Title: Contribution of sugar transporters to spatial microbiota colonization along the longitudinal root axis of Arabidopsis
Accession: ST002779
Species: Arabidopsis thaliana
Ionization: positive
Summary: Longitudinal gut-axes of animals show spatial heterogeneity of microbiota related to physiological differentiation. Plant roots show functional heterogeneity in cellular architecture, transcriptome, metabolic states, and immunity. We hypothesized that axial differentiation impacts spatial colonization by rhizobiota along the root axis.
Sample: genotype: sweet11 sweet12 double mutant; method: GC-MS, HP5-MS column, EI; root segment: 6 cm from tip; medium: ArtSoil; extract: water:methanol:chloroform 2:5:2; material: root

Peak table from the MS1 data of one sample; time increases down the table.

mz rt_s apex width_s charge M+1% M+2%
109.0 543 1.5e3 2 - - -
68.0 543 1.3e3 2 - - -
98.0 545 1.8e3 1 - - -
325.0 546 7.5e3 2 1 31 23
101.0 546 1.4e3 3 - - -
116.1 546 4.4e3 1 - - -
144.0 546 1.3e3 2 - - -
240.1 547 2.1e3 2 - - -
131.0 548 9.2e3 2 - - -
71.1 548 7.6e3 1 - - -
84.0 548 2.3e3 2 - - -
70.1 548 2.1e3 3 - - -
203.0 548 1.7e3 2 - - -
155.1 548 1.5e3 1 - - -
85.1 548 5.8e3 2 - - -
254.1 548 4.0e3 1 1 25 -
113.0 548 3.5e3 1 - - -
185.0 548 2.2e3 2 - - -
99.0 548 1.8e3 2 - - -
83.1 548 1.8e3 2 - - -
201.0 549 1.5e3 1 - - -
179.9 550 2.9e3 2 - - -
97.0 553 1.3e3 2 - - -
340.9 553 1.3e3 2 - - -
227.0 553 2.4e3 2 - - -
199.0 553 1.6e3 2 - - -
183.0 553 2.0e3 2 - - -
85.0 554 2.1e3 2 - - -
71.0 554 2.2e3 3 - - -
129.0 556 2.2e3 1 - - -
144.0 556 1.7e3 2 - - -
100.0 556 5.5e3 2 - - -
202.0 556 3.2e3 1 - - -
179.0 556 2.1e3 2 1 20 -
186.0 556 2.4e3 2 - - -
200.0 556 1.5e3 2 1 25 -
189.0 557 4.9e3 1 - - -
190.0 557 1.3e3 2 - - -
292.1 557 4.7e3 1 1 26 15
102.0 557 1.8e3 2 - - -
205.0 557 1.4e3 2 - - -
183.0 557 1.3e3 2 - - -
103.0 557 3.9e3 2 - - -
117.0 557 4.0e3 2 - - -
119.0 557 1.6e3 2 - - -
101.0 558 4.3e3 2 - - -
116.0 558 3.0e3 2 - - -
341.0 558 2.8e3 2 1 33 24
222.0 558 2.2e3 1 1 18 -
429.0 558 1.3e3 1 - - -
71.0 559 2.0e3 4 - - -
86.0 559 2.4e3 2 - - -
285.1 560 5.5e3 1 1 29 11
174.0 560 3.2e3 2 - - -
227.0 560 1.5e3 2 - - -
113.0 561 2.9e3 2 - - -
99.0 561 4.3e3 2 - - -
257.0 561 2.0e3 1 1 23 -
241.0 561 9.7e3 1 1 23 11
255.1 561 5.6e3 1 - - -
256.1 561 5.1e3 1 - - -
143.0 562 1.5e3 2 - - -
341.0 563 2.0e3 1 - - -
97.0 564 1.9e3 2 - - -
103.0 565 4.4e3 2 - - -
191.0 565 1.8e3 2 - - -
193.0 567 1.3e3 3 1 24 -
267.0 567 5.5e3 2 - - -
444.1 567 2.2e3 2 - - -
445.1 567 1.6e3 1 1 36 -
268.9 567 1.3e3 2 - - -
281.0 567 6.8e3 2 1 28 15
355.0 567 5.9e3 2 1 32 28
443.1 567 4.4e3 1 - - -
217.0 568 2.9e3 1 - - -
267.9 568 1.8e3 2 - - -
61.0 570 2.0e3 2 - - -
132.0 570 1.0e4 2 - - -
185.0 570 1.8e3 2 - - -
105.0 570 1.8e3 2 - - -
171.1 571 3.0e3 2 - - -
187.1 571 2.1e3 2 1 23 -
141.0 571 2.1e3 2 - - -
143.0 571 1.9e3 2 - - -
119.0 571 1.9e3 2 - - -
153.1 571 1.7e3 2 - - -
101.0 571 1.5e3 3 - - -
81.1 571 7.4e3 2 - - -
157.1 571 7.4e3 1 1 11 18
67.0 571 7.1e3 2 - - -
86.1 571 4.3e3 2 - - -
108.0 571 1.4e3 2 - - -
169.0 571 1.3e3 2 - - -
240.0 572 1.8e3 2 - - -
241.0 573 7.3e3 1 1 25 13
256.1 573 2.1e3 1 1 21 11
119.0 576 7.6e3 2 1 13 5
91.0 576 3.2e3 2 - - -
193.0 576 9.5e3 2 1 21 10
146.0 576 3.7e3 2 - - -
208.0 576 3.5e3 2 - - -
144.0 576 2.6e3 2 - - -
118.0 576 2.6e3 2 - - -
86.0 576 2.2e3 2 - - -
202.1 576 1.5e3 2 - - -
207.0 576 1.1e4 4 - - -
117.0 576 1.0e4 2 - - -
131.0 576 9.2e3 2 - - -
114.0 576 9.0e3 2 - - -
132.0 576 9.0e3 2 - - -
101.0 576 8.2e3 2 - - -
103.0 576 7.0e3 2 - - -
190.0 576 6.4e3 2 - - -
221.1 576 6.0e3 2 1 23 -
115.0 576 5.6e3 2 - - -
217.1 576 4.7e3 2 - - -
174.0 576 4.4e3 2 - - -
102.0 576 3.7e3 2 - - -
163.1 576 3.6e3 1 - - -
135.0 576 3.0e3 1 - - -
70.0 576 2.7e3 2 - - -
89.0 576 2.3e3 2 - - -
158.0 576 2.2e3 2 - - -
173.0 576 2.1e3 2 - - -
85.0 576 1.9e3 2 - - -
88.0 576 1.8e3 2 - - -
142.9 576 1.3e3 2 - - -
72.1 576 6.1e3 2 - - -
191.0 576 4.4e3 2 1 24 -
172.0 576 3.3e3 2 - - -
129.0 576 2.1e3 2 - - -
71.0 576 1.8e3 3 - - -
87.0 576 1.7e3 2 - - -
159.0 576 1.6e3 2 - - -
174.9 576 1.5e3 2 - - -
113.0 576 1.3e3 2 - - -
185.0 577 1.5e3 2 - - -
230.1 579 5.2e3 1 1 28 20
84.0 579 2.5e3 1 - - -
154.0 579 1.7e3 1 - - -
221.0 579 4.3e3 2 1 25 21
266.9 579 2.0e3 1 1 23 22
128.0 579 1.7e3 2 - - -
281.0 579 2.5e3 2 1 24 -
355.0 579 1.6e3 2 1 33 23
215.1 579 1.5e3 2 - - -
129.0 580 3.2e3 2 - - -
179.0 583 2.2e3 1 1 19 16
194.0 583 1.4e3 1 - - -
202.1 583 2.2e3 1 - - -
100.0 583 2.0e3 2 - - -
215.0 583 1.5e3 1 - - -
243.0 583 1.3e3 2 1 29 -
157.0 585 1.9e3 2 - - -
115.0 585 1.7e3 2 - - -
87.0 585 1.3e3 2 - - -
111.0 585 2.1e3 2 - - -
128.0 585 1.4e3 2 - - -
101.0 585 2.7e3 2 - - -
116.0 585 1.9e3 2 - - -
247.1 586 3.3e3 1 1 23 16
217.0 586 1.7e3 2 - - -
102.0 586 1.6e3 2 - - -
198.0 586 3.6e3 2 - - -
175.0 586 2.2e3 2 - - -
136.0 588 1.3e3 2 - - -
93.0 588 1.3e3 3 - - -
240.0 588 3.5e3 2 1 23 -
221.0 589 5.4e3 2 1 25 17
281.0 589 2.9e3 2 1 29 24
266.9 589 1.9e3 2 - - -
355.0 589 1.6e3 2 - - -
233.0 589 1.4e3 1 - - -
117.0 589 5.5e3 2 - - -
306.1 589 2.3e3 1 1 26 24
143.0 589 1.8e3 3 - - -
234.1 589 1.3e3 1 - - -
145.1 590 9.4e3 2 - - -
111.1 590 3.9e3 2 - - -
303.1 590 1.9e3 2 1 31 -
95.0 590 1.9e3 2 - - -
171.0 593 4.2e3 2 - - -
176.0 594 1.5e3 2 - - -
103.0 594 6.4e3 2 - - -
115.0 594 4.1e3 2 - - -
174.1 594 2.6e3 2 - - -
135.0 594 2.0e3 2 - - -
248.1 594 1.8e3 1 - - -
177.0 594 1.7e3 1 - - -
132.0 594 9.1e3 2 - - -
102.0 594 7.3e3 2 - - -
204.0 594 6.8e3 1 - - -
294.1 594 6.1e3 1 1 22 4
230.1 594 6.1e3 2 - - -
72.1 594 6.0e3 2 - - -
114.0 594 5.7e3 2 - - -
191.0 594 5.2e3 2 - - -
186.0 594 3.5e3 2 - - -
160.0 594 3.4e3 1 - - -
172.0 594 3.3e3 2 - - -
